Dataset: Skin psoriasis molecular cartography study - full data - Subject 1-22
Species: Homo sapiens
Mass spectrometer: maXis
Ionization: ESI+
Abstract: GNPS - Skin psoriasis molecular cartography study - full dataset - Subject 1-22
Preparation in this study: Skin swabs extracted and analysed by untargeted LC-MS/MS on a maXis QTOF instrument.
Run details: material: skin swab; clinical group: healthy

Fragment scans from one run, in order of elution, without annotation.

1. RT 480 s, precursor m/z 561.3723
[95.0853 59]
[107.0684 76]
[117.0914 76]
[131.1041 56]
[147.1044 78]
[177.1122 74]
[233.1113 67]
[273.1824 52]
[305.1312 59]
[401.3184 50]
[406.2791 57]
[429.3764 53]
[559.3922 67]
[561.3738 1000]

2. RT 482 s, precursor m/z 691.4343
[108.0734 17]
[117.0943 47]
[164.0974 16]
[173.1307 15]
[209.0809 36]
[227.1238 38]
[233.1816 29]
[237.1116 17]
[435.2026 76]
[503.3486 28]
[505.3467 52]
[689.4289 52]
[689.5097 52]
[691.4389 1000]

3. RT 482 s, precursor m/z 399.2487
[150.0890 185]
[161.1484 222]
[168.0781 195]
[177.1301 222]
[189.0320 165]
[213.0570 252]
[233.2206 232]
[259.0974 258]
[296.2975 430]
[301.2881 169]
[329.1776 1000]
[330.1764 192]
[365.2380 165]
[381.3013 169]

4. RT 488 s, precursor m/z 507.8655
[89.0613 382]
[99.1155 165]
[117.0912 185]
[133.0860 1000]
[177.1128 941]
[221.1387 240]
[254.1409 146]
[333.1937 160]
[342.3407 157]
[373.2212 234]
[481.2593 388]
[499.3539 434]
[499.8538 414]
[507.8681 342]

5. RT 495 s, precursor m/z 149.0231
[148.0415 52]
[148.0951 157]
[149.0249 1000]
[149.0840 136]

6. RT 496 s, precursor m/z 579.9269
[99.0801 98]
[101.0952 121]
[115.1133 261]
[117.0904 108]
[173.1528 1000]
[174.1599 142]
[175.1338 167]
[231.1950 286]
[233.1699 224]
[289.2345 110]
[347.2984 93]
[365.2909 85]
[561.3676 85]
[579.9231 181]

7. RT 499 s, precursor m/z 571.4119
[81.0302 199]
[101.0960 125]
[115.0768 121]
[115.1120 783]
[117.0922 275]
[173.1536 1000]
[174.1555 170]
[175.1359 323]
[231.1946 223]
[233.1755 199]
[249.2001 122]
[289.2459 171]
[311.2232 153]
[387.2708 151]

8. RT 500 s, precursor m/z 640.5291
[110.1049 70]
[133.0834 146]
[140.1557 62]
[153.0087 69]
[177.1080 85]
[209.0708 77]
[227.1293 116]
[228.2090 104]
[385.2190 96]
[386.2285 64]
[623.4608 63]
[623.5046 188]
[624.5091 92]
[640.5352 1000]

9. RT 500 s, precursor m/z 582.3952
[81.0290 274]
[85.1020 170]
[115.1135 622]
[117.0913 247]
[173.1540 785]
[177.1124 199]
[185.1392 366]
[234.1948 197]
[293.1712 226]
[301.7280 192]
[371.2485 172]
[429.3102 179]
[567.4273 188]
[582.4034 1000]

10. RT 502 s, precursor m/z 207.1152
[83.0604 175]
[147.0461 43]
[165.1132 1000]
[166.0954 266]
[166.1194 115]
[171.0083 79]
[188.0662 108]
[192.1099 153]

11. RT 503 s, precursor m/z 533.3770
[99.0773 74]
[101.1150 61]
[168.0303 74]
[238.1132 65]
[253.2153 55]
[289.1425 54]
[331.2267 47]
[363.1965 53]
[379.7646 45]
[413.3173 46]
[463.7164 55]
[531.3788 72]
[531.4280 56]
[533.3803 1000]

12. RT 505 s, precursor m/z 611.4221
[101.0976 77]
[115.1134 173]
[173.1552 341]
[185.1356 65]
[214.1575 115]
[231.1992 114]
[233.1729 72]
[243.1815 134]
[272.1980 85]
[371.2500 73]
[411.3626 118]
[608.9584 119]
[609.4567 138]
[611.4302 1000]

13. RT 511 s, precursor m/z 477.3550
[109.0542 99]
[165.0925 102]
[185.8878 61]
[193.1536 144]
[205.0833 81]
[221.1209 68]
[223.1372 71]
[261.1756 56]
[313.2383 64]
[363.1866 83]
[474.3479 68]
[475.3349 58]
[475.4073 139]
[477.3606 1000]

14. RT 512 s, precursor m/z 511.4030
[164.0813 107]
[207.0967 123]
[211.1293 153]
[291.1886 120]
[292.7563 55]
[307.9319 104]
[445.2790 184]
[469.3722 129]
[470.3732 52]
[471.3806 129]
[472.3908 61]
[508.4106 58]
[511.4060 1000]

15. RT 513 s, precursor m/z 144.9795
[85.0372 89]
[103.9582 99]
[104.0466 705]
[121.9653 1000]

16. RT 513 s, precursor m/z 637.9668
[115.1113 932]
[117.0910 400]
[123.1193 193]
[157.1211 252]
[167.0675 184]
[173.1543 1000]
[251.1828 304]
[270.2327 179]
[372.2459 175]
[388.2829 173]
[429.3066 160]
[523.3813 188]
[634.4543 179]
[635.4487 562]

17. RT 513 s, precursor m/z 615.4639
[115.1150 383]
[117.0906 1000]
[123.0760 218]
[173.1514 539]
[175.1282 860]
[185.1170 227]
[233.1740 328]
[234.1793 322]
[318.2178 237]
[417.2426 221]
[427.3606 364]
[562.4423 221]
[597.4750 338]
[615.4731 532]

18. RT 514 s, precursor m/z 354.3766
[159.1380 148]
[187.0452 80]
[230.1368 257]
[284.2914 225]
[285.3174 120]
[308.8936 102]
[311.1265 105]
[318.3165 148]
[325.3242 116]
[331.3242 114]
[336.3400 70]
[344.8836 43]
[352.3555 107]
[354.3733 1000]

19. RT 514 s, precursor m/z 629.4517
[115.1113 698]
[117.0897 398]
[173.1529 1000]
[174.1568 181]
[185.1322 169]
[214.1530 236]
[231.1931 243]
[233.1716 173]
[243.1768 125]
[272.1961 108]
[289.2352 136]
[347.2771 104]
[371.2363 123]
[429.2772 111]

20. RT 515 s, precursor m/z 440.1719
[95.0882 99]
[107.0793 104]
[123.1131 91]
[167.9884 347]
[173.1276 98]
[199.9694 162]
[253.9835 104]
[255.9604 98]
[263.2791 63]
[321.1790 114]
[339.1431 114]
[342.2872 74]
[376.3534 107]
[440.1737 1000]

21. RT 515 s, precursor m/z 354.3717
[223.1148 203]
[230.1360 216]
[272.1461 159]
[284.2850 206]
[308.9003 127]
[309.2190 108]
[331.3109 194]
[354.3724 1000]

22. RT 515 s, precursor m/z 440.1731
[139.1100 77]
[166.1028 99]
[167.9981 97]
[169.0022 74]
[197.1572 82]
[199.9659 222]
[233.0278 69]
[238.0937 59]
[244.0493 72]
[281.2499 74]
[293.1722 115]
[338.3023 77]
[395.8604 115]
[440.1781 1000]

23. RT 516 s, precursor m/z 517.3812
[103.0598 81]
[113.0596 81]
[161.0991 97]
[225.1028 76]
[231.1778 90]
[233.1143 870]
[235.1264 153]
[235.1780 97]
[267.1712 100]
[275.1200 82]
[477.3234 90]
[514.3578 75]
[515.4338 90]
[517.3842 1000]

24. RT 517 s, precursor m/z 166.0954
[124.0853 204]
[124.1133 10]
[125.0849 77]
[148.0859 36]
[166.0990 1000]

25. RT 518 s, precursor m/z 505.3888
[80.9495 105]
[178.0952 132]
[180.0359 115]
[207.1204 105]
[231.0960 119]
[245.1436 125]
[247.1306 109]
[263.1997 140]
[283.8353 105]
[291.2107 103]
[324.8037 103]
[344.1833 134]
[503.4087 193]
[505.3909 1000]

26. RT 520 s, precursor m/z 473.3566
[98.1021 790]
[117.0877 889]
[121.0712 1000]
[207.1373 593]
[209.0802 852]
[213.0429 704]
[225.1151 667]
[287.1304 580]
[313.1195 617]
[327.2571 692]
[391.3317 593]
[429.3724 630]
[430.3693 518]
[448.3551 580]

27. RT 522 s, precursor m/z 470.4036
[145.0850 140]
[187.1092 162]
[229.1622 204]
[243.1638 149]
[275.1931 152]
[287.2766 156]
[325.0496 152]
[328.2574 226]
[411.3771 192]
[429.3685 1000]
[430.3687 738]
[431.3611 195]
[447.3639 198]
[454.0695 159]

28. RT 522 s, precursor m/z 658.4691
[101.0959 99]
[115.1105 603]
[117.0900 530]
[173.1536 1000]
[174.1531 124]
[175.1337 176]
[214.1599 165]
[231.1962 253]
[233.1747 341]
[243.1754 124]
[272.1978 123]
[307.2443 114]
[365.2837 99]
[371.2439 101]

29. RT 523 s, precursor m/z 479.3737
[175.1127 171]
[178.0939 150]
[201.1651 101]
[215.8812 75]
[283.1707 119]
[349.2904 168]
[376.3636 104]
[422.2331 127]
[423.2384 130]
[441.2981 145]
[441.3900 109]
[454.3025 93]
[477.2114 101]
[479.3677 1000]

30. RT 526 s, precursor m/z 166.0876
[108.0839 323]
[120.0797 592]
[124.0872 1000]
